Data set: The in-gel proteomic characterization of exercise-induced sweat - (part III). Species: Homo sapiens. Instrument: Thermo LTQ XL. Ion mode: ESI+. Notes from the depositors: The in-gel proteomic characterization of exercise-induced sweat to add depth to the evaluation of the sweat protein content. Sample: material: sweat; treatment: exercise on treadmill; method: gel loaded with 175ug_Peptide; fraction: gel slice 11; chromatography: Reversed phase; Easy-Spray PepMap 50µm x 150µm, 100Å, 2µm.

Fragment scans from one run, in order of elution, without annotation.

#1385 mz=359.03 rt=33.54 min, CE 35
1. ion at 245.22, 3
2. ion at 264.99, 3
3. ion at 269.03, 5
4. ion at 269.93, 5
5. ion at 270.91, 4
6. ion at 301.04, 3
7. ion at 314.14, 3
8. ion at 315.00, 10
9. ion at 317.94, 5
10. ion at 322.85, 5
11. ion at 326.98, 3
12. ion at 329.13, 4
13. ion at 331.14, 5
14. ion at 339.18, 4
15. ion at 340.25, 20
16. ion at 341.04, 100
17. ion at 342.00, 5
18. ion at 359.07, 8

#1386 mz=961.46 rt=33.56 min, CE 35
1. ion at 787.58, 11
2. ion at 804.42, 50
3. ion at 832.41, 67
4. ion at 846.73, 22
5. ion at 852.50, 20
6. ion at 870.42, 15
7. ion at 902.36, 13
8. ion at 914.85, 10
9. ion at 916.42, 17
10. ion at 924.11, 10
11. ion at 924.97, 19
12. ion at 930.86, 11
13. ion at 933.55, 100
14. ion at 942.60, 54
15. ion at 943.51, 59
16. ion at 944.54, 42
17. ion at 945.45, 10
18. ion at 946.50, 11

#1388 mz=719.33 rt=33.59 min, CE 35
1. ion at 517.30, 4
2. ion at 582.93, 7
3. ion at 605.04, 12
4. ion at 610.44, 5
5. ion at 624.87, 3
6. ion at 648.26, 9
7. ion at 661.30, 4
8. ion at 672.87, 5
9. ion at 673.54, 4
10. ion at 674.46, 8
11. ion at 682.58, 6
12. ion at 683.27, 4
13. ion at 689.38, 14
14. ion at 691.35, 100
15. ion at 698.98, 7
16. ion at 700.29, 10
17. ion at 701.16, 44
18. ion at 702.22, 14

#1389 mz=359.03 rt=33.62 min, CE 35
1. ion at 175.18, 3
2. ion at 228.72, 3
3. ion at 265.14, 4
4. ion at 268.26, 3
5. ion at 270.01, 6
6. ion at 301.20, 4
7. ion at 314.10, 4
8. ion at 315.02, 9
9. ion at 318.02, 5
10. ion at 323.11, 7
11. ion at 327.04, 4
12. ion at 328.70, 3
13. ion at 330.25, 4
14. ion at 338.97, 5
15. ion at 340.40, 28
16. ion at 341.06, 100
17. ion at 342.04, 8
18. ion at 359.11, 7

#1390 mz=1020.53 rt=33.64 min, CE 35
1. ion at 389.24, 10
2. ion at 488.29, 13
3. ion at 571.22, 8
4. ion at 670.35, 55
5. ion at 688.31, 21
6. ion at 739.43, 13
7. ion at 757.26, 9
8. ion at 775.35, 5
9. ion at 803.47, 9
10. ion at 820.42, 100
11. ion at 852.38, 42
12. ion at 870.56, 20
13. ion at 888.53, 8
14. ion at 905.78, 6
15. ion at 985.15, 8
16. ion at 1001.71, 12
17. ion at 1002.54, 11
18. ion at 1003.47, 19

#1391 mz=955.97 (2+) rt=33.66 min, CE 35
1. ion at 703.65, 31
2. ion at 775.98, 21
3. ion at 834.07, 24
4. ion at 841.87, 23
5. ion at 901.80, 27
6. ion at 909.81, 33
7. ion at 911.37, 38
8. ion at 920.18, 24
9. ion at 924.96, 22
10. ion at 925.58, 28
11. ion at 926.29, 28
12. ion at 933.63, 26
13. ion at 937.35, 82
14. ion at 938.27, 64
15. ion at 1060.55, 22
16. ion at 1175.62, 45
17. ion at 1667.72, 100
18. ion at 1668.95, 54

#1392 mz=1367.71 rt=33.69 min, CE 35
1. ion at 604.38, 22
2. ion at 606.31, 28
3. ion at 653.62, 20
4. ion at 691.89, 20
5. ion at 709.62, 26
6. ion at 763.08, 23
7. ion at 1027.21, 29
8. ion at 1028.05, 25
9. ion at 1045.30, 23
10. ion at 1046.12, 24
11. ion at 1133.67, 25
12. ion at 1259.54, 24
13. ion at 1302.81, 22
14. ion at 1323.48, 51
15. ion at 1331.75, 29
16. ion at 1348.76, 48
17. ion at 1349.68, 100
18. ion at 1350.89, 28

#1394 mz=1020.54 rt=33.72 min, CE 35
1. ion at 389.17, 15
2. ion at 488.23, 16
3. ion at 571.28, 9
4. ion at 670.35, 52
5. ion at 688.33, 22
6. ion at 739.32, 13
7. ion at 757.50, 6
8. ion at 775.43, 8
9. ion at 803.55, 9
10. ion at 820.44, 100
11. ion at 852.46, 36
12. ion at 870.45, 20
13. ion at 888.47, 13
14. ion at 905.71, 6
15. ion at 985.27, 6
16. ion at 1001.36, 6
17. ion at 1002.34, 16
18. ion at 1003.39, 10

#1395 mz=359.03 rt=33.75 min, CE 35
1. ion at 175.03, 3
2. ion at 245.08, 3
3. ion at 265.12, 5
4. ion at 270.16, 4
5. ion at 271.09, 3
6. ion at 299.09, 3
7. ion at 313.14, 4
8. ion at 314.45, 3
9. ion at 315.13, 6
10. ion at 317.91, 5
11. ion at 322.88, 5
12. ion at 327.06, 4
13. ion at 331.26, 3
14. ion at 339.07, 3
15. ion at 340.29, 24
16. ion at 341.05, 100
17. ion at 342.07, 8
18. ion at 358.81, 11

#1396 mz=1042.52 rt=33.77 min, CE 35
1. ion at 882.41, 9
2. ion at 910.56, 5
3. ion at 927.66, 3
4. ion at 928.61, 4
5. ion at 953.40, 4
6. ion at 995.36, 5
7. ion at 997.79, 2
8. ion at 1010.94, 3
9. ion at 1023.73, 9
10. ion at 1024.97, 20
11. ion at 1025.74, 100

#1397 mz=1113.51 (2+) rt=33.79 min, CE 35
1. ion at 789.06, 8
2. ion at 818.50, 13
3. ion at 819.46, 11
4. ion at 906.65, 12
5. ion at 943.83, 10
6. ion at 999.13, 12
7. ion at 1020.56, 16
8. ion at 1071.20, 9
9. ion at 1073.64, 9
10. ion at 1077.41, 12
11. ion at 1090.70, 13
12. ion at 1093.44, 20
13. ion at 1094.53, 39
14. ion at 1095.50, 100
15. ion at 1096.52, 9
16. ion at 1097.74, 29
17. ion at 1406.74, 9
18. ion at 1636.00, 9

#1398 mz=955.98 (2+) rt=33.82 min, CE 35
1. ion at 819.75, 16
2. ion at 884.26, 20
3. ion at 902.05, 16
4. ion at 904.11, 16
5. ion at 906.34, 16
6. ion at 909.76, 16
7. ion at 917.36, 16
8. ion at 919.42, 16
9. ion at 924.57, 24
10. ion at 933.42, 28
11. ion at 936.41, 15
12. ion at 937.10, 56
13. ion at 937.74, 100
14. ion at 938.41, 45
15. ion at 943.04, 15
16. ion at 1175.75, 19
17. ion at 1667.89, 48
18. ion at 1668.95, 25

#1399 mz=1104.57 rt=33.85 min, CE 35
1. ion at 533.19, 8
2. ion at 661.38, 14
3. ion at 774.36, 100
4. ion at 887.52, 10
5. ion at 923.21, 9
6. ion at 989.82, 13
7. ion at 990.43, 7
8. ion at 1007.94, 7
9. ion at 1010.19, 9
10. ion at 1040.78, 10
11. ion at 1057.51, 7
12. ion at 1068.61, 8
13. ion at 1074.36, 11
14. ion at 1076.77, 11
15. ion at 1080.93, 10
16. ion at 1083.47, 7
17. ion at 1085.62, 24
18. ion at 1086.80, 43

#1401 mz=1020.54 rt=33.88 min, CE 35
1. ion at 389.18, 11
2. ion at 488.22, 9
3. ion at 571.23, 13
4. ion at 575.24, 5
5. ion at 670.40, 55
6. ion at 688.38, 19
7. ion at 739.18, 19
8. ion at 757.44, 7
9. ion at 775.45, 5
10. ion at 803.30, 9
11. ion at 820.44, 100
12. ion at 852.35, 39
13. ion at 870.46, 27
14. ion at 888.26, 13
15. ion at 905.63, 12
16. ion at 1001.52, 7
17. ion at 1002.48, 18
18. ion at 1003.37, 11

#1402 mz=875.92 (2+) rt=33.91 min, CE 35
1. ion at 377.06, 32
2. ion at 547.36, 37
3. ion at 660.55, 29
4. ion at 695.30, 32
5. ion at 744.97, 27
6. ion at 761.00, 47
7. ion at 773.36, 21
8. ion at 830.54, 23
9. ion at 838.95, 24
10. ion at 839.90, 29
11. ion at 854.51, 23
12. ion at 855.37, 23
13. ion at 856.86, 88
14. ion at 857.77, 100
15. ion at 858.58, 38
16. ion at 1056.60, 56
17. ion at 1170.85, 24
18. ion at 1374.78, 48

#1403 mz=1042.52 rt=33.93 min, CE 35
1. ion at 882.53, 9
2. ion at 927.83, 6
3. ion at 928.64, 2
4. ion at 953.69, 5
5. ion at 980.55, 2
6. ion at 987.71, 2
7. ion at 1003.96, 3
8. ion at 1012.57, 5
9. ion at 1014.53, 2
10. ion at 1019.45, 2
11. ion at 1023.53, 10
12. ion at 1024.44, 19
13. ion at 1025.54, 100

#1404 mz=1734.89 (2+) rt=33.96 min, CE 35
1. ion at 854.51, 18
2. ion at 929.53, 15
3. ion at 1171.02, 15
4. ion at 1353.87, 33
5. ion at 1385.57, 43
6. ion at 1508.54, 17
7. ion at 1518.38, 49
8. ion at 1535.04, 18
9. ion at 1661.23, 58
10. ion at 1673.26, 19
11. ion at 1691.67, 19
12. ion at 1864.20, 23
13. ion at 1872.22, 30
14. ion at 1884.50, 100
15. ion at 1933.41, 70
16. ion at 1940.88, 22
17. ion at 1949.70, 58
18. ion at 1986.85, 44

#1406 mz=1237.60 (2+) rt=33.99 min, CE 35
1. ion at 692.47, 28
2. ion at 907.46, 18
3. ion at 993.56, 14
4. ion at 1071.50, 13
5. ion at 1080.64, 18
6. ion at 1089.53, 21
7. ion at 1107.49, 31
8. ion at 1181.72, 50
9. ion at 1182.68, 14
10. ion at 1197.35, 12
11. ion at 1206.03, 26
12. ion at 1219.83, 28
13. ion at 1280.51, 16
14. ion at 1367.78, 100
15. ion at 1368.61, 50
16. ion at 1466.61, 13
17. ion at 1567.80, 48
18. ion at 1568.74, 17

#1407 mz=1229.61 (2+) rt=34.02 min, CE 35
1. ion at 605.47, 9
2. ion at 692.34, 24
3. ion at 993.49, 15
4. ion at 1073.51, 12
5. ion at 1080.89, 11
6. ion at 1091.40, 28
7. ion at 1100.29, 9
8. ion at 1114.66, 11
9. ion at 1181.62, 62
10. ion at 1184.44, 8
11. ion at 1193.70, 14
12. ion at 1207.68, 12
13. ion at 1210.86, 29
14. ion at 1211.92, 29
15. ion at 1367.70, 100
16. ion at 1466.90, 23
17. ion at 1567.98, 40
18. ion at 1730.65, 9

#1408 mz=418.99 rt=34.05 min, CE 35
1. ion at 304.99, 5
2. ion at 325.04, 15
3. ion at 330.09, 8
4. ion at 331.23, 6
5. ion at 358.39, 6
6. ion at 360.96, 7
7. ion at 373.13, 6
8. ion at 374.27, 8
9. ion at 375.08, 13
10. ion at 383.12, 10
11. ion at 390.14, 5
12. ion at 391.10, 6
13. ion at 399.21, 15
14. ion at 400.23, 45
15. ion at 401.05, 100
16. ion at 401.94, 8
17. ion at 402.94, 8
18. ion at 419.08, 12

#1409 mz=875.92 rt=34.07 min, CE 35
1. ion at 547.37, 19
2. ion at 724.75, 14
3. ion at 739.36, 11
4. ion at 760.82, 12
5. ion at 761.72, 17
6. ion at 781.79, 14
7. ion at 789.49, 14
8. ion at 812.98, 20
9. ion at 826.59, 15
10. ion at 829.71, 11
11. ion at 839.19, 24
12. ion at 840.30, 14
13. ion at 850.75, 11
14. ion at 853.01, 15
15. ion at 855.03, 18
16. ion at 857.43, 100
17. ion at 858.39, 67
18. ion at 861.38, 20

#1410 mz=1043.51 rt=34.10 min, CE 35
1. ion at 743.53, 6
2. ion at 910.53, 4
3. ion at 927.98, 4
4. ion at 928.85, 8
5. ion at 953.52, 4
6. ion at 975.09, 4
7. ion at 977.07, 4
8. ion at 996.94, 3
9. ion at 999.06, 3
10. ion at 1002.56, 5
11. ion at 1008.43, 4
12. ion at 1011.14, 3
13. ion at 1012.73, 6
14. ion at 1017.09, 3
15. ion at 1021.40, 6
16. ion at 1024.90, 21
17. ion at 1025.63, 100
18. ion at 1026.56, 53

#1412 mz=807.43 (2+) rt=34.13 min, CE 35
1. ion at 464.40, 11
2. ion at 585.20, 12
3. ion at 587.41, 12
4. ion at 658.50, 14
5. ion at 692.96, 14
6. ion at 750.73, 15
7. ion at 771.19, 13
8. ion at 787.35, 19
9. ion at 788.26, 33
10. ion at 789.19, 100
11. ion at 790.41, 44
12. ion at 916.51, 25
13. ion at 1029.54, 34
14. ion at 1144.70, 11
15. ion at 1258.70, 40
16. ion at 1259.84, 16
17. ion at 1371.66, 33
18. ion at 1372.69, 17

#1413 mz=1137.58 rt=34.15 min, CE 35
1. ion at 682.23, 4
2. ion at 894.65, 9
3. ion at 973.30, 3
4. ion at 991.64, 6
5. ion at 992.61, 4
6. ion at 1101.30, 3
7. ion at 1101.94, 3
8. ion at 1102.63, 7
9. ion at 1119.03, 6
10. ion at 1119.79, 60
11. ion at 1120.72, 100

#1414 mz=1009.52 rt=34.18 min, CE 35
1. ion at 438.28, 10
2. ion at 554.19, 8
3. ion at 572.26, 8
4. ion at 690.47, 7
5. ion at 717.47, 8
6. ion at 735.27, 23
7. ion at 863.40, 10
8. ion at 881.59, 16
9. ion at 890.07, 7
10. ion at 894.51, 38
11. ion at 972.81, 12
12. ion at 973.63, 12
13. ion at 974.65, 8
14. ion at 979.63, 6
15. ion at 988.48, 9
16. ion at 989.82, 7
17. ion at 991.46, 100
18. ion at 992.58, 35

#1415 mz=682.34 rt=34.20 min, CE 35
1. ion at 292.21, 12
2. ion at 408.24, 7
3. ion at 438.34, 29
4. ion at 500.25, 6
5. ion at 546.01, 6
6. ion at 553.33, 8
7. ion at 568.02, 14
8. ion at 588.09, 9
9. ion at 588.99, 10
10. ion at 618.92, 7
11. ion at 622.88, 6
12. ion at 636.12, 6
13. ion at 637.17, 7
14. ion at 646.25, 27
15. ion at 661.97, 8
16. ion at 663.04, 7
17. ion at 663.83, 59
18. ion at 664.66, 100

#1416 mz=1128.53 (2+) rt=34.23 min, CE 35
1. ion at 438.21, 17
2. ion at 553.11, 17
3. ion at 617.40, 30
4. ion at 682.48, 19
5. ion at 781.33, 16
6. ion at 894.58, 33
7. ion at 1055.12, 22
8. ion at 1065.45, 28
9. ion at 1084.15, 20
10. ion at 1085.89, 27
11. ion at 1095.49, 17
12. ion at 1097.59, 24
13. ion at 1109.61, 57
14. ion at 1110.63, 100
15. ion at 1111.59, 31
16. ion at 1574.90, 16
17. ion at 1609.91, 21
18. ion at 1818.42, 18

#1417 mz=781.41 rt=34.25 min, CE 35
1. ion at 344.10, 19
2. ion at 438.39, 20
3. ion at 479.25, 24
4. ion at 507.25, 15
5. ion at 553.28, 21
6. ion at 645.00, 22
7. ion at 653.48, 17
8. ion at 666.99, 53
9. ion at 686.71, 22
10. ion at 735.01, 23
11. ion at 735.90, 18
12. ion at 737.11, 15
13. ion at 744.26, 13
14. ion at 745.06, 40
15. ion at 759.81, 16
16. ion at 761.35, 14
17. ion at 762.86, 100
18. ion at 763.69, 84

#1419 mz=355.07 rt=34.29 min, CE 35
1. ion at 261.09, 2
2. ion at 266.92, 100
3. ion at 284.99, 11
4. ion at 309.09, 3
5. ion at 310.26, 3
6. ion at 311.10, 4
7. ion at 319.23, 4
8. ion at 325.17, 2
9. ion at 327.04, 2
10. ion at 334.99, 3
11. ion at 336.36, 16
12. ion at 337.03, 36
13. ion at 338.12, 5
14. ion at 339.10, 4
15. ion at 354.82, 5

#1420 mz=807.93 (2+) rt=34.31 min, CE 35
1. ion at 585.33, 16
2. ion at 671.29, 14
3. ion at 692.85, 18
4. ion at 693.89, 19
5. ion at 761.07, 15
6. ion at 771.26, 29
7. ion at 772.08, 13
8. ion at 787.41, 13
9. ion at 789.06, 74
10. ion at 790.09, 100
11. ion at 790.99, 31
12. ion at 798.94, 17
13. ion at 916.57, 19
14. ion at 1029.68, 30
15. ion at 1258.63, 31
16. ion at 1259.66, 17
17. ion at 1371.79, 30
18. ion at 1372.77, 16

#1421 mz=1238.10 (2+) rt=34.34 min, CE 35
1. ion at 692.42, 18
2. ion at 805.63, 12
3. ion at 906.93, 11
4. ion at 1080.46, 11
5. ion at 1089.50, 13
6. ion at 1107.18, 10
7. ion at 1177.14, 12
8. ion at 1181.69, 36
9. ion at 1205.91, 21
10. ion at 1218.64, 11
11. ion at 1219.58, 12
12. ion at 1220.33, 26
13. ion at 1367.67, 100
14. ion at 1368.65, 26
15. ion at 1466.86, 11
16. ion at 1567.85, 22
17. ion at 1568.73, 11
18. ion at 1765.08, 10

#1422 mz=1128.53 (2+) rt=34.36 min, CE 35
1. ion at 894.80, 23
2. ion at 970.88, 13
3. ion at 1013.53, 13
4. ion at 1014.44, 18
5. ion at 1025.84, 17
6. ion at 1026.58, 23
7. ion at 1067.26, 18
8. ion at 1071.10, 12
9. ion at 1084.64, 23
10. ion at 1092.40, 13
11. ion at 1095.57, 18
12. ion at 1102.64, 24
13. ion at 1104.22, 12
14. ion at 1110.66, 100
15. ion at 1111.77, 75
16. ion at 1268.70, 13
17. ion at 1270.29, 12
18. ion at 1496.55, 13

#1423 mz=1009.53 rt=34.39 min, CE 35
1. ion at 438.21, 17
2. ion at 553.44, 22
3. ion at 690.44, 14
4. ion at 735.38, 23
5. ion at 881.47, 18
6. ion at 894.55, 28
7. ion at 895.28, 18
8. ion at 956.77, 10
9. ion at 963.07, 25
10. ion at 965.69, 10
11. ion at 972.42, 14
12. ion at 973.33, 42
13. ion at 974.54, 13
14. ion at 978.72, 10
15. ion at 982.70, 12
16. ion at 990.66, 63
17. ion at 991.48, 100
18. ion at 992.55, 45

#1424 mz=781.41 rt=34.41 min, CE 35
1. ion at 479.32, 8
2. ion at 553.39, 8
3. ion at 644.97, 18
4. ion at 666.88, 35
5. ion at 686.97, 11
6. ion at 687.94, 9
7. ion at 721.73, 15
8. ion at 734.91, 13
9. ion at 736.22, 8
10. ion at 742.90, 11
11. ion at 745.00, 25
12. ion at 745.79, 12
13. ion at 751.34, 9
14. ion at 758.10, 10
15. ion at 760.17, 9
16. ion at 761.00, 14
17. ion at 762.71, 100
18. ion at 763.60, 52

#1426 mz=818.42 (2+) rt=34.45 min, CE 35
1. ion at 645.36, 17
2. ion at 658.34, 27
3. ion at 704.02, 22
4. ion at 705.01, 26
5. ion at 759.28, 18
6. ion at 760.32, 42
7. ion at 761.47, 17
8. ion at 772.78, 21
9. ion at 791.18, 16
10. ion at 800.41, 100
11. ion at 801.27, 88
12. ion at 873.46, 25
13. ion at 960.49, 89
14. ion at 961.50, 34
15. ion at 1073.60, 72
16. ion at 1074.62, 28
17. ion at 1186.67, 17
18. ion at 1344.68, 31

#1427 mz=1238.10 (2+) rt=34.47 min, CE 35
1. ion at 692.38, 16
2. ion at 906.15, 16
3. ion at 907.41, 12
4. ion at 1080.72, 11
5. ion at 1089.50, 27
6. ion at 1107.58, 25
7. ion at 1164.89, 10
8. ion at 1181.40, 26
9. ion at 1201.78, 11
10. ion at 1205.67, 19
11. ion at 1206.81, 10
12. ion at 1219.33, 28
13. ion at 1220.09, 15
14. ion at 1367.69, 100
15. ion at 1368.65, 27
16. ion at 1466.65, 15
17. ion at 1567.81, 65
18. ion at 1568.87, 26

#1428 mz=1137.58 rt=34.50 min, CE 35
1. ion at 438.20, 3
2. ion at 439.07, 5
3. ion at 894.62, 8
4. ion at 974.20, 4
5. ion at 991.83, 5
6. ion at 1015.70, 3
7. ion at 1023.15, 3
8. ion at 1073.86, 3
9. ion at 1090.72, 3
10. ion at 1093.63, 5
11. ion at 1095.23, 4
12. ion at 1101.18, 7
13. ion at 1102.69, 5
14. ion at 1105.13, 5
15. ion at 1105.95, 5
16. ion at 1116.43, 4
17. ion at 1119.39, 40
18. ion at 1120.64, 100

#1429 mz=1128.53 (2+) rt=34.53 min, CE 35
1. ion at 893.96, 15
2. ion at 983.33, 16
3. ion at 1008.88, 17
4. ion at 1009.69, 22
5. ion at 1013.38, 16
6. ion at 1025.30, 18
7. ion at 1066.39, 23
8. ion at 1083.58, 26
9. ion at 1084.57, 21
10. ion at 1094.74, 26
11. ion at 1097.36, 16
12. ion at 1109.53, 69
13. ion at 1110.58, 100
14. ion at 1111.54, 25
15. ion at 1432.44, 19
16. ion at 1496.84, 18
17. ion at 1609.90, 18
18. ion at 1819.79, 19

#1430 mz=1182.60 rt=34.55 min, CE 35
1. ion at 654.51, 19
2. ion at 692.45, 27
3. ion at 877.42, 28
4. ion at 1000.49, 18
5. ion at 1045.76, 17
6. ion at 1080.43, 14
7. ion at 1097.23, 16
8. ion at 1103.80, 14
9. ion at 1120.28, 15
10. ion at 1137.53, 43
11. ion at 1145.62, 34
12. ion at 1146.62, 32
13. ion at 1147.92, 16
14. ion at 1151.56, 30
15. ion at 1152.73, 17
16. ion at 1153.62, 14
17. ion at 1163.62, 75
18. ion at 1164.55, 100

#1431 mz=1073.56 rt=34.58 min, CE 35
1. ion at 530.38, 52
2. ion at 645.40, 49
3. ion at 846.90, 13
4. ion at 936.57, 23
5. ion at 945.26, 20
6. ion at 958.55, 14
7. ion at 959.29, 25
8. ion at 964.74, 15
9. ion at 971.25, 12
10. ion at 995.41, 13
11. ion at 1026.40, 18
12. ion at 1043.09, 20
13. ion at 1043.92, 13
14. ion at 1051.70, 18
15. ion at 1052.80, 19
16. ion at 1054.33, 37
17. ion at 1055.46, 100
18. ion at 1056.60, 42

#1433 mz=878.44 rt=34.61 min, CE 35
1. ion at 551.44, 11
2. ion at 579.29, 8
3. ion at 664.52, 11
4. ion at 692.43, 7
5. ion at 747.46, 7
6. ion at 761.42, 16
7. ion at 763.40, 13
8. ion at 764.20, 11
9. ion at 765.35, 49
10. ion at 779.41, 14
11. ion at 832.51, 8
12. ion at 833.40, 19
13. ion at 842.21, 11
14. ion at 843.34, 13
15. ion at 850.50, 58
16. ion at 859.69, 27
17. ion at 860.62, 85
18. ion at 861.61, 100

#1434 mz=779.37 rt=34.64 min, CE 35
1. ion at 437.20, 15
2. ion at 480.27, 26
3. ion at 534.24, 16
4. ion at 551.23, 33
5. ion at 591.37, 7
6. ion at 619.45, 6
7. ion at 646.43, 9
8. ion at 647.40, 13
9. ion at 648.39, 9
10. ion at 664.38, 46
11. ion at 666.23, 49
12. ion at 707.37, 6
13. ion at 734.48, 14
14. ion at 743.60, 8
15. ion at 744.42, 15
16. ion at 751.42, 38
17. ion at 761.38, 79
18. ion at 762.43, 100

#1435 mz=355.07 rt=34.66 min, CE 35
1. ion at 267.01, 100
2. ion at 268.14, 4
3. ion at 284.90, 12
4. ion at 294.94, 4
5. ion at 310.97, 5
6. ion at 318.91, 3
7. ion at 325.04, 3
8. ion at 326.45, 4
9. ion at 331.63, 6
10. ion at 332.27, 3
11. ion at 335.18, 4
12. ion at 336.40, 16
13. ion at 337.08, 49
14. ion at 338.09, 16
15. ion at 339.13, 4
16. ion at 345.68, 8
17. ion at 346.57, 3
18. ion at 354.99, 3

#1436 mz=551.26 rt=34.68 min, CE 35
1. ion at 249.05, 4
2. ion at 252.13, 25
3. ion at 306.19, 4
4. ion at 324.20, 4
5. ion at 347.25, 9
6. ion at 363.16, 8
7. ion at 365.24, 5
8. ion at 381.27, 5
9. ion at 409.21, 4
10. ion at 437.20, 12
11. ion at 438.18, 15
12. ion at 506.32, 14
13. ion at 515.20, 4
14. ion at 516.25, 16
15. ion at 523.24, 33
16. ion at 532.72, 11
17. ion at 533.44, 47
18. ion at 534.31, 100

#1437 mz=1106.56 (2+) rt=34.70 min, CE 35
1. ion at 664.37, 34
2. ion at 779.38, 43
3. ion at 878.48, 69
4. ion at 956.46, 34
5. ion at 957.08, 30
6. ion at 991.60, 62
7. ion at 1089.29, 29
8. ion at 1091.57, 100
9. ion at 1092.56, 34
10. ion at 1220.68, 64
11. ion at 1333.68, 96
12. ion at 1334.69, 38
13. ion at 1432.81, 64
14. ion at 1433.84, 30
15. ion at 1547.85, 79
16. ion at 1548.82, 63
17. ion at 1660.91, 28
18. ion at 1808.92, 35

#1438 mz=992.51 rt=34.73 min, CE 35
1. ion at 551.31, 8
2. ion at 761.44, 10
3. ion at 777.46, 9
4. ion at 860.50, 13
5. ion at 861.45, 13
6. ion at 862.49, 9
7. ion at 877.69, 9
8. ion at 878.48, 63
9. ion at 879.54, 26
10. ion at 892.52, 13
11. ion at 946.54, 12
12. ion at 947.56, 9
13. ion at 956.64, 11
14. ion at 963.51, 49
15. ion at 964.54, 21
16. ion at 973.55, 61
17. ion at 974.55, 100
18. ion at 975.53, 30

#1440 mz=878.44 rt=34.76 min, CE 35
1. ion at 551.32, 11
2. ion at 579.25, 7
3. ion at 650.48, 7
4. ion at 651.37, 7
5. ion at 664.40, 11
6. ion at 692.36, 8
7. ion at 749.48, 7
8. ion at 761.46, 15
9. ion at 763.51, 7
10. ion at 765.38, 57
11. ion at 779.38, 13
12. ion at 832.60, 7
13. ion at 833.51, 16
14. ion at 843.48, 16
15. ion at 850.45, 61
16. ion at 859.80, 9
17. ion at 860.47, 76
18. ion at 861.43, 100

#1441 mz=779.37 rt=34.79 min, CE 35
1. ion at 437.23, 14
2. ion at 480.21, 27
3. ion at 533.42, 7
4. ion at 534.33, 15
5. ion at 551.26, 36
6. ion at 646.44, 8
7. ion at 647.43, 15
8. ion at 648.38, 9
9. ion at 664.32, 48
10. ion at 665.53, 8
11. ion at 666.31, 40
12. ion at 734.45, 15
13. ion at 743.28, 8
14. ion at 744.42, 21
15. ion at 751.42, 43
16. ion at 760.83, 13
17. ion at 761.50, 69
18. ion at 762.43, 100

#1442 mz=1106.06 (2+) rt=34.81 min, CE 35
1. ion at 664.36, 40
2. ion at 779.35, 41
3. ion at 878.51, 60
4. ion at 956.82, 58
5. ion at 991.55, 51
6. ion at 1088.49, 32
7. ion at 1089.15, 26
8. ion at 1091.52, 100
9. ion at 1092.58, 40
10. ion at 1220.57, 61
11. ion at 1221.63, 25
12. ion at 1333.65, 93
13. ion at 1334.66, 44
14. ion at 1432.72, 60
15. ion at 1433.80, 31
16. ion at 1547.73, 72
17. ion at 1548.79, 66
18. ion at 1808.89, 46

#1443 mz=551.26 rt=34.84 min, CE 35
1. ion at 252.09, 23
2. ion at 306.19, 4
3. ion at 324.06, 4
4. ion at 347.12, 8
5. ion at 363.20, 8
6. ion at 365.26, 4
7. ion at 381.14, 4
8. ion at 409.20, 4
9. ion at 437.22, 11
10. ion at 438.21, 11
11. ion at 506.30, 13
12. ion at 515.29, 5
13. ion at 516.29, 13
14. ion at 522.67, 5
15. ion at 523.29, 26
16. ion at 532.36, 4
17. ion at 533.26, 52
18. ion at 534.29, 100

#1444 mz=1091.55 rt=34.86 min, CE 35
1. ion at 403.30, 18
2. ion at 516.34, 20
3. ion at 663.60, 15
4. ion at 672.52, 15
5. ion at 774.39, 19
6. ion at 822.44, 14
7. ion at 839.48, 13
8. ion at 840.44, 20
9. ion at 856.64, 15
10. ion at 857.54, 31
11. ion at 874.44, 25
12. ion at 910.37, 16
13. ion at 911.43, 34
14. ion at 927.58, 19
15. ion at 928.47, 44
16. ion at 945.62, 22
17. ion at 1073.41, 40
18. ion at 1074.48, 100

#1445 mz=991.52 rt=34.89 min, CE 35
1. ion at 551.34, 9
2. ion at 664.33, 13
3. ion at 692.31, 10
4. ion at 761.45, 9
5. ion at 763.50, 9
6. ion at 777.37, 12
7. ion at 805.51, 11
8. ion at 860.49, 20
9. ion at 861.36, 8
10. ion at 862.60, 8
11. ion at 876.55, 11
12. ion at 878.47, 87
13. ion at 892.48, 15
14. ion at 946.57, 18
15. ion at 956.49, 18
16. ion at 963.58, 65
17. ion at 973.49, 100
18. ion at 974.53, 95

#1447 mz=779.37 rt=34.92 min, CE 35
1. ion at 437.22, 12
2. ion at 480.28, 28
3. ion at 534.28, 17
4. ion at 551.26, 35
5. ion at 591.35, 6
6. ion at 619.42, 7
7. ion at 646.42, 8
8. ion at 647.38, 16
9. ion at 648.35, 8
10. ion at 664.35, 46
11. ion at 665.63, 9
12. ion at 666.40, 41
13. ion at 733.59, 7
14. ion at 734.46, 15
15. ion at 744.35, 22
16. ion at 751.40, 41
17. ion at 761.40, 79
18. ion at 762.45, 100

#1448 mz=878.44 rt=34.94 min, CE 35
1. ion at 551.32, 13
2. ion at 579.32, 7
3. ion at 650.35, 8
4. ion at 651.32, 7
5. ion at 664.44, 13
6. ion at 666.36, 7
7. ion at 692.59, 8
8. ion at 747.39, 7
9. ion at 761.37, 16
10. ion at 763.46, 9
11. ion at 765.34, 60
12. ion at 779.42, 12
13. ion at 833.51, 16
14. ion at 842.73, 7
15. ion at 843.51, 14
16. ion at 850.47, 60
17. ion at 860.43, 88
18. ion at 861.44, 100

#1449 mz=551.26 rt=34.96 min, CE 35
1. ion at 249.09, 5
2. ion at 252.10, 23
3. ion at 324.26, 4
4. ion at 347.23, 8
5. ion at 363.14, 8
6. ion at 365.26, 5
7. ion at 381.23, 4
8. ion at 419.27, 3
9. ion at 437.20, 10
10. ion at 438.19, 13
11. ion at 480.18, 4
12. ion at 506.29, 15
13. ion at 515.23, 4
14. ion at 516.25, 15
15. ion at 523.23, 32
16. ion at 532.56, 8
17. ion at 533.31, 46
18. ion at 534.31, 100

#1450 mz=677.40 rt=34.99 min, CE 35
1. ion at 232.10, 49
2. ion at 257.04, 49
3. ion at 303.14, 37
4. ion at 333.26, 31
5. ion at 375.14, 58
6. ion at 400.15, 45
7. ion at 401.10, 31
8. ion at 404.07, 44
9. ion at 417.31, 100
10. ion at 418.28, 25
11. ion at 446.19, 63
12. ion at 472.07, 53
13. ion at 517.22, 31
14. ion at 530.44, 21
15. ion at 642.41, 71
16. ion at 658.74, 54
17. ion at 659.51, 78
18. ion at 660.48, 91

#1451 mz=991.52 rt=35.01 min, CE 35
1. ion at 551.23, 12
2. ion at 664.30, 15
3. ion at 761.53, 10
4. ion at 779.34, 9
5. ion at 805.56, 10
6. ion at 860.52, 19
7. ion at 861.46, 10
8. ion at 862.54, 9
9. ion at 876.50, 12
10. ion at 878.42, 100
11. ion at 892.57, 20
12. ion at 945.79, 9
13. ion at 946.60, 14
14. ion at 956.49, 15
15. ion at 963.54, 67
16. ion at 972.95, 14
17. ion at 973.68, 96
18. ion at 974.69, 83

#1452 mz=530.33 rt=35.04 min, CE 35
1. ion at 161.17, 23
2. ion at 228.15, 19
3. ion at 232.11, 25
4. ion at 257.21, 13
5. ion at 299.14, 43
6. ion at 303.25, 33
7. ion at 400.18, 11
8. ion at 417.24, 26
9. ion at 437.00, 12
10. ion at 447.09, 19
11. ion at 486.35, 17
12. ion at 488.81, 9
13. ion at 494.20, 11
14. ion at 495.27, 23
15. ion at 510.01, 11
16. ion at 511.33, 25
17. ion at 512.27, 100
18. ion at 513.39, 65

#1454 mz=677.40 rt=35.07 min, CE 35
1. ion at 232.19, 35
2. ion at 257.23, 31
3. ion at 303.22, 21
4. ion at 325.18, 23
5. ion at 333.31, 21
6. ion at 375.23, 48
7. ion at 400.36, 21
8. ion at 401.27, 19
9. ion at 404.24, 29
10. ion at 417.24, 79
11. ion at 446.20, 30
12. ion at 472.08, 33
13. ion at 517.27, 29
14. ion at 563.09, 22
15. ion at 642.48, 66
16. ion at 658.88, 100
17. ion at 659.60, 42
18. ion at 660.36, 88

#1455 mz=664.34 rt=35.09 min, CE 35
1. ion at 347.29, 7
2. ion at 375.17, 13
3. ion at 403.29, 20
4. ion at 404.11, 20
5. ion at 446.09, 14
6. ion at 472.19, 13
7. ion at 500.09, 12
8. ion at 517.32, 15
9. ion at 550.06, 7
10. ion at 551.29, 21
11. ion at 619.34, 15
12. ion at 627.78, 8
13. ion at 628.57, 14
14. ion at 629.39, 12
15. ion at 636.35, 40
16. ion at 645.45, 16
17. ion at 646.31, 87
18. ion at 647.40, 100
